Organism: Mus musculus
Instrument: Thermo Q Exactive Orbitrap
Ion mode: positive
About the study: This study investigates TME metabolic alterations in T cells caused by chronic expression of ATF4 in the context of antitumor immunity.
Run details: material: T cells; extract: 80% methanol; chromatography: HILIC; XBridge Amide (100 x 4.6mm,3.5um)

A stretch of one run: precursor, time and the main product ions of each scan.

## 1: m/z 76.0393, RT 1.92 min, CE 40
58.0655:100.00 76.0394:66.06 66.6521:26.95 59.0368:22.78 69.6274:18.69
61.6202:18.21 60.4672:17.15

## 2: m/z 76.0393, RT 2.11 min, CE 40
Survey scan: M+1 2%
58.0653:100.00 76.0393:58.89 52.6433:23.08 57.4290:22.22 73.0775:20.48
56.5067:19.95 50.8471:18.59

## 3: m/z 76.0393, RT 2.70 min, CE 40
58.0653:100.00 76.0394:52.93 62.3753:24.43 66.0046:23.16 54.5997:21.73

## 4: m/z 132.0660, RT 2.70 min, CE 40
86.0965:100.00 69.0699:4.68

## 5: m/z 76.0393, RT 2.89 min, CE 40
58.0654:100.00 76.0394:53.22 54.5854:25.85

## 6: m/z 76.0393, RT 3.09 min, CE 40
76.0395:100.00 58.0654:92.72 50.6171:41.04

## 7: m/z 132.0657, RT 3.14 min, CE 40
86.0964:100.00 69.0700:3.56

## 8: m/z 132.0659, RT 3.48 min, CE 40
86.0965:100.00 69.0699:3.63

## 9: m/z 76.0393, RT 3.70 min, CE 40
58.0655:100.00 50.4268:36.45 57.6942:34.06 52.8477:32.32

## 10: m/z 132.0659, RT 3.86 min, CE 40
86.0965:100.00 69.0700:4.29

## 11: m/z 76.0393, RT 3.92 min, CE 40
58.0654:100.00 76.0391:51.86

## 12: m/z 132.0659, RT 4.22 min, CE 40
86.0964:100.00 69.0701:4.27

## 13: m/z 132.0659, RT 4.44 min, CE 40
86.0964:100.00 69.0699:3.81

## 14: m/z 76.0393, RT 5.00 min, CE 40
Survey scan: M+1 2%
58.0654:100.00 76.0394:49.32 74.2733:21.73 66.6404:20.52 55.1920:20.19
65.9157:18.86

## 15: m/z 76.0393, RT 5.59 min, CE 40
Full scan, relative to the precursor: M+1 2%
58.0654:100.00 76.0394:55.32 51.3849:21.55

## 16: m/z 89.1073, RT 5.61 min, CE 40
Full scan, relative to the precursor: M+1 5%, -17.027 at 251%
72.0808:100.00

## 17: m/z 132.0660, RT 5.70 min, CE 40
86.0964:100.00 69.0699:3.38

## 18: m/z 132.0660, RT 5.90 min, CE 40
86.0964:100.00 69.0700:3.07

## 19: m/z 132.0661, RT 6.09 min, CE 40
86.0964:100.00 69.0701:3.90

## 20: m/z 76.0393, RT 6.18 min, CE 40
58.0653:100.00 76.0391:69.38

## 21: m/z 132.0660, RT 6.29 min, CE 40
86.0964:100.00 69.0701:3.17

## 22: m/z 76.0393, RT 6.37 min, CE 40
58.0653:100.00 76.0394:33.81 68.5540:26.44 52.5877:25.07 67.4804:23.99
56.5065:23.27 56.7152:21.13

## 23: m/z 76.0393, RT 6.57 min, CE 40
58.0653:100.00 71.4506:24.54 62.8663:24.05 64.6940:22.06 52.1013:20.76
68.2749:20.59 59.9990:20.21

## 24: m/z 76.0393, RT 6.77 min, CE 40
58.0653:100.00 76.0392:44.46 62.7688:22.86 56.4690:21.58 68.6385:20.30
59.5111:18.52 56.2249:17.44

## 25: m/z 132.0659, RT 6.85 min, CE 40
86.0965:100.00 69.0700:3.49

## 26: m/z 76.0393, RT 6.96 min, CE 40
58.0654:100.00 76.0393:32.18 52.7990:23.79 64.6510:23.63 63.5503:23.29
50.9288:22.53 56.6002:22.42 59.6052:19.40

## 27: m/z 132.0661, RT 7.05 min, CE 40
86.0964:100.00 69.0700:4.00

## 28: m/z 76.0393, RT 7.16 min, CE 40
58.0654:100.00 63.5368:17.71

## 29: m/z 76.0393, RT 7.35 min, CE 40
58.0654:100.00 76.0395:29.57 72.4138:18.57 52.1681:16.93

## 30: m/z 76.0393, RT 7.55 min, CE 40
58.0654:100.00 63.3996:10.91

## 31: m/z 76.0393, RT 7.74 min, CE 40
58.0654:100.00 76.0392:25.73 54.0688:16.50 65.3483:12.54 52.7754:10.74

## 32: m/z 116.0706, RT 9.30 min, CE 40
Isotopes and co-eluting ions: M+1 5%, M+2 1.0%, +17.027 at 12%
70.0652:100.00 116.0707:27.51

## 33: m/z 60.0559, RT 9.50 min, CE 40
60.0559:100.00 60.0447:82.86 59.0607:10.49 60.0811:2.54

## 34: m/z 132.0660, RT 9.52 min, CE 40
86.0964:100.00 69.0699:3.68

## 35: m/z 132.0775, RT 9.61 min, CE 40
86.0965:100.00 86.0601:4.04 69.0699:4.02

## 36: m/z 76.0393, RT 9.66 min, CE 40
58.0655:100.00 76.0392:25.56

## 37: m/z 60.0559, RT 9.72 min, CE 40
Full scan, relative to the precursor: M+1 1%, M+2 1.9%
60.0559:100.00 56.0821:0.69

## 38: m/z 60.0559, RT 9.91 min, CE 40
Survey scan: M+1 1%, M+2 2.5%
60.0559:100.00 60.0446:13.00 59.0606:2.08

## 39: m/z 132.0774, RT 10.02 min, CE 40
86.0965:100.00 86.0601:4.10 69.0700:3.82 132.0766:2.43

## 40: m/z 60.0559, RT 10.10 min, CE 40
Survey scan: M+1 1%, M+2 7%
60.0559:100.00 51.9883:0.70

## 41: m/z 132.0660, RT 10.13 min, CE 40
86.0965:100.00 69.0700:4.74

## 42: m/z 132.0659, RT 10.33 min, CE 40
86.0965:100.00 69.0700:4.66

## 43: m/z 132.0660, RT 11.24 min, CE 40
86.0965:100.00 69.0699:2.70

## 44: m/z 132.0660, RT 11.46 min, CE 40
86.0965:100.00 69.0699:3.70 116.9194:2.00

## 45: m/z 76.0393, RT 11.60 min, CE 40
58.0655:100.00 76.0392:55.96 55.0696:16.17 56.3383:13.96

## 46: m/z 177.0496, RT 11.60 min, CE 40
136.0618:100.00 135.0029:73.83 132.1308:34.45 60.0450:34.38 160.0773:33.42
163.0238:33.25 64.0894:30.74

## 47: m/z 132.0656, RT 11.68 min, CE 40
86.0964:100.00 69.0699:3.63

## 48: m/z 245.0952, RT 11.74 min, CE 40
80.9478:100.00 104.9923:32.98 181.0972:16.24 70.0650:4.19 86.0962:2.92
125.0705:2.51 163.0537:2.09

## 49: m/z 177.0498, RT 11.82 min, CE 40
136.0619:100.00 136.0060:83.79 135.0034:58.01 160.0753:44.90 161.1974:35.11
74.0017:33.81 121.8789:33.74 91.0541:32.74 62.9817:32.35 83.0992:27.93

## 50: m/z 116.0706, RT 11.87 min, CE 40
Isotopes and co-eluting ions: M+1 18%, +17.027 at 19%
70.0652:100.00 116.0707:27.59

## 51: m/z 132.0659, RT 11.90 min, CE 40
86.0965:100.00 69.0702:4.31
